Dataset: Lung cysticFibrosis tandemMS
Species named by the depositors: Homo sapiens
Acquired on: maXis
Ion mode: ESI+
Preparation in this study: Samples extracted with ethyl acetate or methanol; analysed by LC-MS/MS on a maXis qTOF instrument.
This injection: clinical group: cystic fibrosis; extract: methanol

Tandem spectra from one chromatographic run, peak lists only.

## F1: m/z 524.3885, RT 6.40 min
122.9209 15
125.0030 13
184.0724 100
334.2015 13
341.3018 20
442.4836 15
480.4694 14
499.1150 14
506.3641 27
507.5014 14

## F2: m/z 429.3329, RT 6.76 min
162.9397 70
265.1605 76
285.8987 83
311.2975 100
322.0498 72
342.1327 83
343.2169 78
382.2200 74
397.2342 75
426.3215 86

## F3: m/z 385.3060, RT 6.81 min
219.8889 91
280.0188 97
329.2406 70
339.0484 100
339.2682 78
341.0552 77
344.2370 72
359.0356 67
362.8758 87
383.2035 83

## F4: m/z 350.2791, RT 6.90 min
155.9861 14
211.0496 13
270.9516 15
304.2621 100
305.2655 13
311.1296 17
326.1434 17
340.7759 12
345.7076 12
348.2535 12

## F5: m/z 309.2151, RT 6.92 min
108.1186 100
126.0214 74
164.0742 74
239.2087 82
244.9299 94
245.9573 91
247.9989 74
255.8837 74
278.0083 79
307.1629 82

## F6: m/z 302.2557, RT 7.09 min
111.1160 58
163.2014 61
172.0954 54
197.0918 54
198.1812 53
219.0933 56
231.0427 56
264.9921 64
282.2806 100
283.1772 60

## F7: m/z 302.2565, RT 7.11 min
152.1365 74
162.0090 100
163.1658 75
169.0579 81
204.0167 77
249.1533 72
270.1369 88
282.2805 72
299.7400 75
299.9844 87

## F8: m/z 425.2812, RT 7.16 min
181.0968 56
261.9341 58
288.9276 100
303.2635 61
333.1946 54
334.8417 50
357.0144 52
405.7130 50
423.2263 50
423.3149 75

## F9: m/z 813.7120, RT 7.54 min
141.8839 9
184.0732 100
185.0240 9
467.2993 8
477.2258 10
600.0765 10
699.8454 11
717.4705 9
750.2142 11
757.5120 8

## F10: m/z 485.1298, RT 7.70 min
210.1115 79
229.0723 85
237.8999 80
307.8644 65
392.8372 60
413.8277 73
418.8776 60
481.2761 100
482.2686 64
483.2661 60

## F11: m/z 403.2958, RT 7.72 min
119.0889 76
184.0726 100
200.9537 75
210.9601 72
241.8840 88
312.9432 91
315.0231 85
333.1183 85
383.8164 76
386.2054 81

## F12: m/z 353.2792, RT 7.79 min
208.0946 34
226.9492 47
231.1463 32
279.3101 32
334.2628 32
338.3434 100
350.2015 32
350.2605 33
350.7548 55
351.2650 63

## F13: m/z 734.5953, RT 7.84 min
125.0020 6
184.0726 100
185.0720 15
599.2385 7
627.0105 7
641.7925 7
648.9490 7
675.3534 6
690.7542 6
690.8326 6

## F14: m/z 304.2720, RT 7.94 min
106.0782 73
149.0966 79
164.8728 79
208.8788 75
212.8133 100
242.1160 86
275.9025 63
281.9462 75
301.1673 77
302.1314 73

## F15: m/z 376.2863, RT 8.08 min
131.0017 86
244.1469 100
265.2543 77
266.2499 77
296.2881 51
312.1516 56
314.6875 47
339.2944 50
340.8641 48
357.3074 47

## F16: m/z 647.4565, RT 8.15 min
343.1949 100
344.1960 21
345.1989 3
361.2065 23
362.2077 9
363.1679 4

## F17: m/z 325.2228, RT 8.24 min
97.0933 87
107.0848 88
205.9138 100
239.0890 83
246.2229 90
263.2464 93
264.2417 82
281.2455 92
285.2830 87
301.2851 90

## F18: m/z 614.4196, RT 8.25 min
228.0618 8
263.0703 7
275.0706 7
277.0871 11
332.1593 9
334.1591 100
335.1664 33
336.1705 8
352.1714 16
353.1808 9

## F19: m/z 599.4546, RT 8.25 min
151.8938 7
157.8429 8
258.0271 7
306.2818 7
319.1940 93
320.2001 21
325.2086 8
337.2043 100
338.2073 26
461.2894 7

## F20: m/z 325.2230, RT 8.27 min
97.0992 75
150.8437 76
171.1051 77
192.7948 100
203.1425 70
220.8696 68
246.2416 79
264.2367 100
267.1242 83
282.2740 70

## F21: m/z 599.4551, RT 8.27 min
318.8981 10
319.1950 82
320.1959 21
327.2296 10
337.2042 100
338.2025 20
341.3046 9
355.2132 17
585.3960 10
596.3852 13

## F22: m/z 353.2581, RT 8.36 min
110.9755 63
139.1107 77
155.9887 52
231.0941 80
259.3004 100
304.9079 66
319.1929 65
324.3174 53
333.2999 61
351.1780 78

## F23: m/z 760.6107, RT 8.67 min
121.8952 8
166.0681 8
183.9890 8
184.0733 100
185.0756 25
360.9459 8
675.4623 8
756.5499 17
757.5638 13
758.5578 9

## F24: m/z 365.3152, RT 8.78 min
114.0755 51
158.9644 47
175.9795 64
193.1953 71
210.2642 57
220.9404 62
331.2435 60
336.8832 54
363.1259 51
363.1685 100

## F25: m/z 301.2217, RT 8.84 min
162.9069 17
239.2368 18
240.2394 36
248.7707 27
257.2487 18
258.2511 100
258.2990 17
259.2542 17
275.1765 17
276.2600 22

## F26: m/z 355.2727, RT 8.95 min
97.9836 100
171.1392 79
181.0516 74
221.0060 77
251.9661 76
278.9452 79
283.1725 71
307.0417 84
332.2989 71
353.2055 76

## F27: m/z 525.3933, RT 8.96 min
173.0784 85
244.1299 77
321.2192 97
357.0977 86
362.8161 86
371.4078 76
393.2206 77
396.7752 77
452.2718 100
465.2510 76

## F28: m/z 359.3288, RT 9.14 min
109.0986 12
111.1168 21
123.1165 12
151.1461 11
249.2552 19
267.2680 75
285.2839 17
341.3031 100
342.3103 26
357.2702 14

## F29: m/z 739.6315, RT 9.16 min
184.0735 21
381.2969 100
381.4389 3
382.3022 23
383.3003 4
384.1945 4
558.9812 3
610.3350 3
735.5742 8
736.5793 5

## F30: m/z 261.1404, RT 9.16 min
131.0016 100
149.0098 57
199.1360 59
208.1391 72
208.2126 79
208.8820 57
209.1610 67
217.1512 94
226.1460 71
226.1669 67
